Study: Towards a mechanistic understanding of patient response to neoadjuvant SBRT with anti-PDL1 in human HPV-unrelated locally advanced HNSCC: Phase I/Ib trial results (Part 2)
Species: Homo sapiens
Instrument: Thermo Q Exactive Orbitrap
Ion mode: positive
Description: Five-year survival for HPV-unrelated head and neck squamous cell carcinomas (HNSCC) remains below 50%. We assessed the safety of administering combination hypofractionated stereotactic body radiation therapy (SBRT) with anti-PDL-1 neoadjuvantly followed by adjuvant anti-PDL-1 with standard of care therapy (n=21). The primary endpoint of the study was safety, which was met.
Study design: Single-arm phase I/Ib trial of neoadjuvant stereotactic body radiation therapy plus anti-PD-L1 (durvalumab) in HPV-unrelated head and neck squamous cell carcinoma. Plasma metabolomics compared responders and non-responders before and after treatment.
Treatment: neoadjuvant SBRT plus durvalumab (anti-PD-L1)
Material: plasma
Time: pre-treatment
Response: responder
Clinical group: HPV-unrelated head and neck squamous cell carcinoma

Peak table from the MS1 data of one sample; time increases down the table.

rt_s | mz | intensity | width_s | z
36 | 124.544 | 3.5e5 | 2 | -
36 | 81.014 | 3.2e5 | 4 | -
36 | 453.889 | 3.0e5 | 1 | -
36 | 111.549 | 2.7e5 | 4 | -
36 | 106.029 | 2.3e5 | 2 | -
36 | 437.911 | 1.8e5 | 1 | -
36 | 104.532 | 1.8e5 | 4 | -
36 | 101.528 | 1.8e5 | 4 | -
36 | 93.024 | 1.4e5 | 3 | -
37 | 464.872 | 4.3e5 | 1 | -
37 | 616.824 | 4.0e5 | 1 | -
37 | 104.523 | 3.5e5 | 4 | -
37 | 278.893 | 3.2e5 | 1 | -
37 | 115.086 | 2.8e5 | 3 | -
37 | 300.915 | 2.7e5 | 2 | -
37 | 93.015 | 2.7e5 | 3 | -
37 | 321.034 | 2.4e5 | 2 | -
37 | 284.937 | 2.3e5 | 1 | -
37 | 72.009 | 2.3e5 | 4 | -
37 | 346.880 | 1.7e5 | 3 | -
37 | 332.948 | 1.5e5 | 1 | -
37 | 157.028 | 1.3e5 | 4 | -
37 | 538.876 | 3.9e5 | 1 | -
37 | 253.046 | 3.0e5 | 2 | -
37 | 606.863 | 2.9e5 | 1 | -
37 | 684.812 | 2.8e5 | 1 | -
37 | 177.996 | 2.3e5 | 2 | -
37 | 224.927 | 2.2e5 | 2 | -
37 | 742.838 | 2.2e5 | 1 | -
37 | 129.052 | 2.2e5 | 4 | -
37 | 414.867 | 1.7e5 | 1 | -
37 | 182.902 | 1.4e5 | 2 | -
37 | 457.009 | 1.4e5 | 1 | -
37 | 157.080 | 1.3e5 | 2 | -
37 | 550.841 | 1.2e5 | 2 | -
37 | 618.829 | 1.2e5 | 2 | -
37 | 111.537 | 1.2e5 | 3 | -
37 | 238.907 | 1.2e5 | 2 | -
37 | 544.893 | 5.1e5 | 2 | -
37 | 304.895 | 4.8e5 | 2 | -
37 | 261.961 | 4.8e5 | 2 | -
37 | 130.492 | 4.5e5 | 2 | -
37 | 826.804 | 4.5e5 | 1 | -
37 | 612.881 | 3.6e5 | 2 | -
37 | 894.790 | 3.2e5 | 1 | -
37 | 292.914 | 3.1e5 | 2 | -
37 | 680.868 | 2.9e5 | 2 | -
37 | 113.035 | 2.8e5 | 2 | -
37 | 798.827 | 2.3e5 | 1 | -
37 | 307.892 | 2.2e5 | 4 | -
37 | 389.021 | 1.9e5 | 2 | -
37 | 524.996 | 1.8e5 | 1 | -
37 | 306.894 | 1.7e5 | 2 | -
37 | 372.883 | 1.7e5 | 2 | -
37 | 239.031 | 1.6e5 | 2 | -
37 | 154.907 | 1.4e5 | 1 | -
37 | 146.165 | 1.3e5 | 2 | -
37 | 124.037 | 1.2e5 | 5 | -
37 | 110.071 | 9.2e4 | 2 | -
37 | 592.983 | 8.8e4 | 1 | -
38 | 801.835 | 4.8e5 | 2 | -
38 | 259.064 | 4.6e5 | 2 | -
38 | 597.873 | 4.2e5 | 2 | -
38 | 968.795 | 3.9e5 | 2 | -
38 | 173.078 | 3.5e5 | 4 | -
38 | 151.005 | 2.3e5 | 2 | -
38 | 563.879 | 2.1e5 | 1 | -
38 | 440.870 | 2.1e5 | 2 | -
38 | 139.497 | 1.8e5 | 2 | -
38 | 239.089 | 1.7e5 | 3 | -
38 | 816.843 | 1.6e5 | 1 | -
38 | 443.867 | 1.3e5 | 1 | -
38 | 181.083 | 1.1e5 | 3 | -
38 | 529.885 | 9.2e4 | 1 | -
38 | 835.828 | 4.1e5 | 2 | -
38 | 531.013 | 3.6e5 | 2 | -
38 | 869.822 | 3.4e5 | 1 | -
38 | 516.997 | 2.8e5 | 1 | -
38 | 381.022 | 2.4e5 | 2 | -
38 | 937.809 | 2.3e5 | 1 | -
38 | 599.000 | 2.2e5 | 2 | -
38 | 666.987 | 1.9e5 | 1 | -
38 | 157.083 | 1.7e5 | 4 | -
38 | 584.984 | 1.6e5 | 1 | -
38 | 118.984 | 1.5e5 | 2 | -
38 | 576.844 | 1.4e5 | 1 | -
38 | 442.869 | 1.4e5 | 1 | -
38 | 802.963 | 1.4e5 | 1 | -
38 | 193.131 | 1.1e5 | 2 | -
38 | 712.818 | 1.1e5 | 1 | -
38 | 195.099 | 9.8e4 | 2 | -
38 | 737.358 | 5.2e5 | 1 | -
38 | 669.370 | 5.1e5 | 1 | -
38 | 676.856 | 4.5e5 | 1 | -
38 | 395.038 | 4.3e5 | 2 | -
38 | 635.377 | 4.1e5 | 1 | -
38 | 463.025 | 4.1e5 | 2 | -
38 | 812.830 | 4.0e5 | 1 | -
38 | 744.843 | 3.9e5 | 1 | -
38 | 854.811 | 3.8e5 | 1 | -
38 | 786.824 | 3.7e5 | 1 | -
38 | 880.818 | 2.9e5 | 1 | -
38 | 336.015 | 2.7e5 | 2 | -
38 | 245.048 | 2.6e5 | 2 | -
38 | 449.010 | 2.4e5 | 2 | -
38 | 186.118 | 2.3e5 | 3 | -
38 | 268.027 | 1.6e5 | 1 | -
38 | 306.976 | 1.5e5 | 2 | -
38 | 322.886 | 4.8e5 | 1 | -
38 | 105.042 | 4.3e5 | 2 | -
38 | 799.829 | 4.2e5 | 1 | -
38 | 504.867 | 3.7e5 | 1 | -
38 | 197.101 | 3.1e5 | 1 | -
38 | 188.175 | 2.8e5 | 2 | -
38 | 263.013 | 2.0e5 | 3 | -
38 | 132.987 | 1.6e5 | 3 | -
39 | 830.807 | 4.7e5 | 1 | -
39 | 285.988 | 4.2e5 | 1 | -
39 | 186.912 | 3.2e5 | 2 | -
39 | 82.026 | 1.4e5 | 2 | -
39 | 244.870 | 2.5e5 | 1 | -
39 | 177.025 | 4.9e5 | 2 | -
39 | 98.919 | 4.5e5 | 2 | -
39 | 298.052 | 3.1e5 | 5 | -
39 | 245.948 | 1.7e5 | 2 | -
39 | 320.034 | 1.2e5 | 3 | -
40 | 142.901 | 5.0e5 | 1 | -
40 | 366.913 | 3.8e5 | 1 | -
40 | 282.844 | 3.7e5 | 1 | -
40 | 152.032 | 3.7e5 | 2 | -
40 | 308.954 | 3.5e5 | 1 | -
40 | 115.063 | 3.4e5 | 1 | -
40 | 224.885 | 3.3e5 | 1 | -
40 | 133.061 | 3.2e5 | 3 | -
40 | 155.042 | 2.9e5 | 2 | -
40 | 214.051 | 2.8e5 | 1 | -
40 | 250.995 | 2.2e5 | 1 | -
40 | 121.974 | 1.9e5 | 2 | -
40 | 207.972 | 1.3e5 | 1 | -
40 | 88.039 | 1.3e5 | 3 | -
40 | 365.105 | 1.6e5 | 2 | -
40 | 79.042 | 2.7e5 | 3 | -
40 | 298.100 | 1.8e5 | 1 | -
41 | 277.089 | 4.8e5 | 1 | -
41 | 117.068 | 2.6e5 | 2 | -
41 | 159.051 | 2.5e5 | 2 | -
41 | 813.079 | 5.0e5 | 1 | -
41 | 277.102 | 4.7e5 | 1 | -
41 | 85.028 | 4.7e5 | 1 | -
41 | 307.082 | 4.5e5 | 1 | -
41 | 258.109 | 4.4e5 | 2 | -
41 | 153.139 | 4.3e5 | 1 | -
41 | 232.987 | 4.2e5 | 1 | -
41 | 153.066 | 4.0e5 | 1 | -
41 | 179.048 | 4.0e5 | 2 | -
41 | 163.053 | 3.7e5 | 1 | -
41 | 194.117 | 3.5e5 | 1 | -
41 | 68.997 | 3.4e5 | 1 | -
41 | 188.128 | 3.4e5 | 1 | -
41 | 189.123 | 3.2e5 | 2 | -
41 | 88.112 | 3.1e5 | 1 | -
41 | 122.096 | 3.1e5 | 1 | -
41 | 164.074 | 3.0e5 | 1 | -
41 | 247.092 | 2.4e5 | 2 | -
41 | 172.133 | 2.3e5 | 1 | -
41 | 308.090 | 2.3e5 | 2 | -
41 | 134.045 | 2.2e5 | 2 | -
41 | 423.007 | 2.2e5 | 2 | -
41 | 171.076 | 2.0e5 | 3 | -
41 | 178.086 | 1.9e5 | 1 | -
41 | 142.086 | 1.4e5 | 1 | -
41 | 677.970 | 1.3e5 | 1 | -
41 | 209.091 | 5.1e5 | 1 | -
41 | 463.960 | 4.9e5 | 2 | -
41 | 345.129 | 4.8e5 | 2 | -
41 | 119.083 | 4.7e5 | 2 | -
41 | 308.020 | 4.7e5 | 1 | -
41 | 655.988 | 4.2e5 | 2 | 1
41 | 140.011 | 3.2e5 | 6 | -
41 | 654.988 | 3.1e5 | 1 | -
41 | 192.032 | 3.0e5 | 2 | -
41 | 123.964 | 3.0e5 | 1 | -
41 | 284.185 | 3.0e5 | 1 | -
41 | 328.102 | 2.8e5 | 2 | -
41 | 742.834 | 2.7e5 | 1 | -
41 | 634.006 | 2.7e5 | 1 | -
41 | 749.812 | 2.7e5 | 1 | -
41 | 149.060 | 2.5e5 | 2 | -
41 | 322.076 | 2.4e5 | 1 | -
41 | 121.065 | 2.4e5 | 2 | -
41 | 637.017 | 2.2e5 | 1 | -
41 | 178.134 | 2.0e5 | 2 | -
41 | 393.982 | 1.7e5 | 1 | -
41 | 278.025 | 1.3e5 | 3 | -
41 | 159.112 | 1.0e5 | 2 | -
41 | 101.060 | 9.3e4 | 3 | -
42 | 126.022 | 5.0e5 | 3 | -
42 | 332.004 | 4.3e5 | 1 | -
42 | 462.962 | 3.2e5 | 2 | -
42 | 717.840 | 2.4e5 | 2 | -
